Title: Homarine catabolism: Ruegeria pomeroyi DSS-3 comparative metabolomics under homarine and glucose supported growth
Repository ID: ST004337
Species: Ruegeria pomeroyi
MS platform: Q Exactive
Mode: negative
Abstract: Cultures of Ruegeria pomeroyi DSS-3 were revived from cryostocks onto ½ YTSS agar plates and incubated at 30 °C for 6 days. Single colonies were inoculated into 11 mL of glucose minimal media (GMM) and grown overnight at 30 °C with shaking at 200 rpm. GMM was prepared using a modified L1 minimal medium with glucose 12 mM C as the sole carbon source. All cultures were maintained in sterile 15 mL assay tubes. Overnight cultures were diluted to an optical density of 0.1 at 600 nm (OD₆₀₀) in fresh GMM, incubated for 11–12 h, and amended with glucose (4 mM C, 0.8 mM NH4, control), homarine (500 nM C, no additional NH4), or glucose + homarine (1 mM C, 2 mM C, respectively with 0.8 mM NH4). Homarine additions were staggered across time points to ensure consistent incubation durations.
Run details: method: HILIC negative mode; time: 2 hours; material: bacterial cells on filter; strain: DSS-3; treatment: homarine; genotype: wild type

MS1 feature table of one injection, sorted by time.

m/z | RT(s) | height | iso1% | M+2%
111.0188 | 345 | 1.1e5 | - | -
120.0192 | 345 | 4.6e4 | - | -
226.8855 | 345 | 4.1e4 | - | -
191.0567 | 345 | 3.8e4 | - | -
105.0446 | 346 | 3.1e5 | - | -
66.0085 | 346 | 2.4e5 | - | -
134.0713 | 346 | 1.5e5 | - | -
76.9868 | 346 | 1.1e5 | - | -
104.0242 | 346 | 7.1e4 | - | -
80.9156 | 346 | 5.3e4 | - | -
72.0079 | 346 | 4.5e4 | - | -
94.0399 | 346 | 4.3e4 | - | -
61.0266 | 347 | 4.5e4 | - | -
107.0357 | 348 | 3.8e5 | - | -
138.0299 | 349 | 5.2e4 | - | -
169.0511 | 349 | 4.2e4 | - | -
134.9721 | 350 | 4.5e4 | - | -
117.0447 | 350 | 3.4e4 | - | -
159.0668 | 351 | 2.6e5 | - | -
90.0085 | 351 | 1.9e5 | - | -
173.0461 | 351 | 8.8e4 | - | -
160.0507 | 351 | 8.2e4 | - | -
213.0889 | 351 | 5.5e4 | - | -
196.0622 | 351 | 5.0e4 | - | -
134.0587 | 351 | 4.9e4 | - | -
142.0400 | 351 | 4.7e4 | - | -
188.0571 | 351 | 4.5e4 | - | -
93.0082 | 352 | 1.3e5 | - | -
191.0569 | 352 | 4.5e4 | - | -
84.0442 | 352 | 4.5e4 | - | -
61.0036 | 353 | 6.1e4 | - | -
191.0931 | 354 | 8.7e4 | - | -
108.0385 | 354 | 8.4e4 | - | -
201.0774 | 354 | 6.8e4 | - | -
228.0886 | 354 | 6.8e4 | - | -
230.1045 | 354 | 5.8e4 | - | -
203.0933 | 354 | 5.8e4 | - | -
239.1050 | 354 | 5.0e4 | - | -
200.0572 | 354 | 4.8e4 | - | -
223.0735 | 354 | 4.5e4 | - | -
95.0602 | 354 | 4.3e4 | - | -
147.0302 | 354 | 3.7e4 | - | -
118.0399 | 355 | 4.0e5 | 8 | -
61.0006 | 355 | 2.4e5 | - | -
119.0239 | 355 | 1.2e5 | - | -
174.0777 | 355 | 9.5e4 | - | -
174.0665 | 355 | 7.6e4 | - | -
183.0669 | 355 | 5.7e4 | - | -
243.0996 | 355 | 4.6e4 | - | -
61.0258 | 355 | 4.0e4 | - | -
152.0343 | 355 | 3.5e4 | - | -
130.0400 | 356 | 3.5e5 | - | -
171.0668 | 356 | 2.9e5 | - | -
157.0511 | 356 | 2.7e5 | - | -
175.0618 | 356 | 2.4e5 | - | -
146.0714 | 356 | 1.6e5 | - | -
200.0937 | 356 | 1.4e5 | - | -
189.0775 | 356 | 1.4e5 | - | -
198.0779 | 356 | 1.2e5 | - | -
190.0728 | 356 | 1.1e5 | - | -
161.0459 | 356 | 9.5e4 | - | -
204.0885 | 356 | 8.8e4 | - | -
158.0715 | 356 | 6.6e4 | - | -
210.0781 | 356 | 6.3e4 | - | -
158.0463 | 356 | 6.0e4 | - | -
146.0543 | 356 | 5.6e4 | - | -
150.0299 | 356 | 4.9e4 | - | -
122.0713 | 356 | 4.6e4 | - | -
211.0732 | 356 | 4.4e4 | - | -
176.0821 | 356 | 4.3e4 | - | -
135.0666 | 357 | 3.5e5 | - | -
61.0174 | 357 | 1.1e5 | - | -
133.0397 | 357 | 9.0e4 | - | -
179.0567 | 358 | 2.1e5 | - | -
84.0191 | 358 | 1.5e5 | - | -
99.0552 | 358 | 1.1e5 | - | -
160.0619 | 358 | 8.4e4 | - | -
126.0298 | 358 | 8.0e4 | - | -
139.0503 | 358 | 5.8e4 | - | -
112.0393 | 358 | 5.7e4 | - | -
137.0458 | 358 | 5.3e4 | - | -
72.9919 | 358 | 5.0e4 | - | -
129.0596 | 358 | 4.5e4 | - | -
128.0091 | 359 | 5.0e4 | - | -
226.8819 | 359 | 4.4e4 | - | -
115.0025 | 359 | 3.6e4 | - | -
109.0508 | 360 | 6.6e4 | - | -
92.0323 | 360 | 5.5e4 | - | -
94.0034 | 360 | 3.5e4 | - | -
139.0582 | 362 | 4.3e5 | - | -
66.0085 | 362 | 2.1e5 | - | -
221.1543 | 362 | 8.8e4 | - | -
115.0057 | 362 | 4.1e4 | - | -
79.0289 | 362 | 3.9e4 | - | -
158.0716 | 363 | 3.9e4 | - | -
95.0681 | 364 | 5.5e4 | - | -
214.0813 | 368 | 1.2e5 | - | -
116.0342 | 369 | 4.4e4 | - | -
115.0500 | 370 | 3.6e4 | - | -
283.6295 | 370 | 3.4e4 | - | -
